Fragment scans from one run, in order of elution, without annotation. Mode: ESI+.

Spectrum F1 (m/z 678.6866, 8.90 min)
'59.063': 65
'133.086': 34
'177.110': 41
'247.206': 42
'291.229': 82
'292.300': 31
'293.302': 50
'335.252': 63
'580.505': 30
'580.542': 241
'618.203': 27
'630.653': 28
'642.683': 62
'643.578': 84
'643.617': 28
'643.637': 62
'647.561': 37
'659.657': 28
'660.662': 915
'660.709': 41
'661.457': 447
'661.553': 57
'661.657': 107
'661.687': 133
'661.728': 47
'678.690': 999

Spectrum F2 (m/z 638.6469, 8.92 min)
'266.289': 29
'268.297': 22
'284.297': 47
'302.308': 33
'339.288': 27
'354.369': 25
'509.178': 22
'565.251': 23
'602.636': 35
'603.527': 18
'603.549': 30
'620.637': 454
'621.309': 155
'636.588': 18
'638.644': 999

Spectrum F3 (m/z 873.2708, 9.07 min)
'59.062': 41
'184.072': 27
'268.974': 6
'767.508': 5
'785.579': 5
'786.604': 76
'813.442': 6
'813.559': 7
'814.585': 7
'815.695': 11
'873.271': 999

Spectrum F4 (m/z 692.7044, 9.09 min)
'59.062': 37
'165.091': 88
'264.174': 266
'301.141': 307
'302.144': 212
'413.266': 651
'414.270': 999
'692.708': 430

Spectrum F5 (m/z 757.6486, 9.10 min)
'59.063': 29
'184.073': 99
'281.046': 12
'367.244': 87
'484.357': 25
'575.490': 8
'575.500': 19
'576.493': 19
'675.650': 117
'698.491': 13
'757.641': 999

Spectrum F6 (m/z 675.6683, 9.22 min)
'360.352': 438
'640.629': 999
'658.640': 53
'675.666': 177

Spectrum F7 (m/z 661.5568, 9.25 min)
'264.267': 33
'278.275': 34
'292.299': 50
'293.214': 83
'293.304': 58
'360.354': 51
'361.361': 65
'362.355': 41
'362.367': 40
'369.355': 389
'626.612': 39
'640.627': 179
'641.638': 46
'642.642': 34
'643.534': 34
'643.639': 999
'644.547': 34
'661.551': 622

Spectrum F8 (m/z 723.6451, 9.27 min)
'59.063': 66
'495.286': 16
'550.514': 12
'551.323': 23
'607.360': 12
'607.397': 69
'663.457': 372
'664.642': 17
'665.670': 24
'681.619': 13
'706.508': 30
'706.684': 26
'721.289': 13
'723.637': 999

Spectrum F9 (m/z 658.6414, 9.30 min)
'360.353': 146
'640.632': 999
'658.646': 112

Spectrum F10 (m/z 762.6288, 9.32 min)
'184.073': 114
'463.379': 168
'465.393': 333
'489.394': 74
'491.412': 116
'517.426': 42
'519.444': 33
'545.459': 64
'547.477': 44
'573.495': 116
'575.508': 73
'579.526': 32
'601.518': 186
'680.626': 999
'702.610': 64
'745.642': 55

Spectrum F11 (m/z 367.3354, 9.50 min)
'88.113': 999
'89.116': 353
'367.338': 294

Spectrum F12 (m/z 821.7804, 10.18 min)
'521.457': 171
'522.462': 288
'523.473': 451
'524.477': 789
'547.473': 507
'548.477': 999
'549.488': 208
'550.492': 419
'552.505': 47
'575.504': 336
'576.507': 780
'577.521': 62
'578.521': 162
'604.535': 80
'804.717': 58

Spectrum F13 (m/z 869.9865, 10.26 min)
'264.263': 507
'265.270': 254
'266.277': 254
'313.277': 276
'549.496': 396
'571.488': 233
'572.476': 249
'573.485': 280
'574.494': 280
'575.516': 436
'575.538': 234
'576.511': 374
'578.515': 234
'587.612': 393
'588.596': 551
'596.480': 238
'597.492': 238
'599.493': 779
'599.536': 286
'602.526': 239
'603.523': 782
'782.558': 763
'782.594': 999
'811.621': 684
'851.864': 284
'852.707': 455
'853.741': 512
'855.734': 228

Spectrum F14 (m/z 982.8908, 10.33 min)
'102.127': 139
'982.877': 999

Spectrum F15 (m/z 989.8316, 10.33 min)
'59.062': 39
'904.750': 168
'929.696': 6
'929.751': 68
'931.762': 28
'986.670': 6
'989.832': 999

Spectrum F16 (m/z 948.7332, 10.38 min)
'293.227': 32
'311.237': 59
'339.290': 52
'341.306': 53
'601.518': 65
'603.536': 999
'625.521': 115
'627.536': 378
'647.505': 203
'649.520': 275
'651.538': 136
'931.777': 300

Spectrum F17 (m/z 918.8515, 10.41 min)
'88.112': 84
'612.887': 85
'613.893': 999
'614.898': 480
'615.892': 32
'918.849': 323

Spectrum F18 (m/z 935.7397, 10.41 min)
'102.126': 43
'575.501': 66
'577.522': 136
'601.527': 38
'603.541': 321
'623.500': 42
'625.519': 177
'627.549': 57
'651.523': 73
'651.552': 124
'653.534': 37
'653.587': 55
'853.729': 999
'907.786': 44
'918.892': 51
'935.727': 413

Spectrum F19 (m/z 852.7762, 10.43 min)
'184.077': 8
'550.482': 12
'551.481': 25
'551.495': 26
'552.505': 76
'553.503': 95
'554.512': 99
'555.516': 53
'576.509': 54
'577.482': 17
'577.520': 106
'578.511': 239
'579.518': 147
'580.532': 29
'581.529': 37
'606.554': 11
'801.638': 22
'801.702': 8
'817.666': 13
'817.756': 13
'852.785': 999

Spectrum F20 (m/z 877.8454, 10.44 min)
'264.241': 34
'575.506': 136
'576.510': 551
'577.513': 900
'578.519': 999
'579.528': 809
'580.532': 627
'601.521': 113
'602.526': 508
'603.528': 954
'604.532': 843
'605.544': 60
'606.547': 53
'842.762': 58
'860.776': 323
'874.995': 51

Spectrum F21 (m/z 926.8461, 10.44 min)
'203.180': 64
'270.231': 58
'287.238': 102
'288.241': 80
'339.288': 90
'340.292': 80
'341.306': 54
'577.519': 56
'578.525': 155
'579.528': 147
'601.520': 142
'602.527': 56
'603.537': 408
'604.542': 963
'605.545': 999
'606.555': 71
'607.557': 69
'624.508': 179
'625.515': 303
'626.524': 317
'627.532': 542
'628.540': 174
'629.545': 343
'652.549': 62
'653.540': 109
'891.777': 63
'909.789': 726
'923.864': 58

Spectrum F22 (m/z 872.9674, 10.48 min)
'551.498': 53
'573.460': 31
'573.490': 224
'575.505': 999
'577.519': 216
'599.505': 693
'601.525': 126
'837.752': 42
'855.750': 334

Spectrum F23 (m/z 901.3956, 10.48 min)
'263.237': 37
'265.253': 32
'339.290': 39
'575.505': 40
'577.521': 79
'578.524': 56
'599.505': 230
'600.509': 158
'601.519': 999
'602.524': 530
'603.535': 799
'604.539': 428
'605.553': 31
'627.537': 102
'628.540': 84
'866.770': 44
'883.781': 168
'884.781': 284

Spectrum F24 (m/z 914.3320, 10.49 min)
'608.864': 37
'609.869': 347
'610.875': 377
'611.881': 298
'612.888': 175
'613.892': 74
'895.870': 32
'896.875': 15
'914.331': 999

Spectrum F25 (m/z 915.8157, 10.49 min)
'59.063': 48
'609.870': 31
'610.875': 358
'611.881': 868
'612.888': 663
'613.890': 267
'614.904': 31
'897.876': 54
'915.818': 999

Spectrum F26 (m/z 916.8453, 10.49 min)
'610.876': 32
'611.880': 417
'612.887': 999
'613.895': 539
'614.895': 52

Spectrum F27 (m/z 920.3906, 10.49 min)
'613.894': 350
'614.898': 909
'615.901': 999
'616.900': 56

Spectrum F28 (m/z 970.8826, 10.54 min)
'88.112': 126
'970.882': 999

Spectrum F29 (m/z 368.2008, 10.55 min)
'88.112': 999
'89.116': 491
'90.119': 67
'102.092': 33
'102.123': 38
'119.086': 49
'133.099': 42
'147.117': 44
'159.116': 48
'160.119': 60
'193.195': 33
'200.150': 36
'214.164': 50
'242.189': 39
'242.200': 43
'260.247': 126

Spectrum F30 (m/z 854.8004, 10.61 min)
'551.509': 45
'552.506': 51
'553.512': 97
'554.515': 129
'555.521': 55
'577.524': 34
'578.526': 79
'579.529': 161
'580.530': 305
'581.538': 154
'850.802': 14
'854.805': 999

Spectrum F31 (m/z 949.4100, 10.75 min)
'88.115': 7
'301.142': 36
'565.501': 11
'577.516': 31
'612.887': 124
'613.894': 96
'643.941': 13
'644.943': 242
'645.954': 125
'646.959': 20
'651.508': 11
'949.404': 999

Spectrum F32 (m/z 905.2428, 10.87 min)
'575.506': 60
'577.522': 105
'603.536': 788
'604.542': 69
'605.551': 999
'606.558': 99
'607.567': 154
'631.569': 175
'887.811': 47

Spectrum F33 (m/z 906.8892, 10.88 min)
'576.511': 38
'577.521': 429
'578.523': 58
'579.525': 65
'603.538': 171
'604.541': 554
'605.547': 774
'606.557': 745
'607.562': 999
'608.571': 97
'609.575': 113
'632.572': 92
'633.582': 401
'889.817': 84
'903.955': 38

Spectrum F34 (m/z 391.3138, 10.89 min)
'71.087': 31
'113.131': 31
'149.023': 999
'167.034': 140
'279.157': 99

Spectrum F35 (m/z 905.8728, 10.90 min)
'575.507': 38
'576.510': 93
'577.520': 43
'578.521': 92
'579.533': 31
'603.537': 400
'604.542': 789
'605.553': 515
'606.557': 999
'607.564': 132
'608.574': 201
'631.568': 65
'632.571': 173
'888.817': 51

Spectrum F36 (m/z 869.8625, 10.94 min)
'579.534': 124
'580.539': 549
'581.543': 999
'582.545': 805

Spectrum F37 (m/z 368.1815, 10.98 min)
'88.113': 999
'89.115': 457
'90.119': 126
'102.127': 46
'243.212': 38

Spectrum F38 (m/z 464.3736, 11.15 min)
'74.097': 668
'429.100': 20
'429.239': 20
'431.085': 27
'431.099': 41
'447.115': 123
'447.388': 35
'464.375': 999

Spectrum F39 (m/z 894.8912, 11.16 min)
'579.535': 542
'607.567': 999

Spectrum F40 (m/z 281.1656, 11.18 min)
'121.028': 36
'122.031': 33
'123.033': 31
'149.022': 566
'150.026': 829
'151.028': 999
'205.085': 32
'206.088': 83
'207.092': 188
'281.165': 220

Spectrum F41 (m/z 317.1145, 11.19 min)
'71.090': 10
'88.115': 28
'98.974': 8
'105.030': 7
'123.083': 13
'128.949': 41
'256.875': 12
'256.965': 66
'257.109': 16
'257.239': 26
'259.009': 8
'282.243': 26
'299.175': 13
'300.196': 13
'300.258': 21
'300.278': 21
'300.307': 8
'317.116': 999

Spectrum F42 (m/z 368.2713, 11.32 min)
'88.112': 999
'89.115': 528
'90.117': 54
'199.963': 31
'302.142': 36
'351.234': 34
'368.267': 623

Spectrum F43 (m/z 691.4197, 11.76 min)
'301.141': 321
'413.268': 999
'691.417': 370

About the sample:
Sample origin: Homo sapiens
Clinical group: fatty liver disease (NAFLD)
Time: baseline
Method: positive mode QTOF
Treatment: subcutaneous leptin
Material: serum
Title: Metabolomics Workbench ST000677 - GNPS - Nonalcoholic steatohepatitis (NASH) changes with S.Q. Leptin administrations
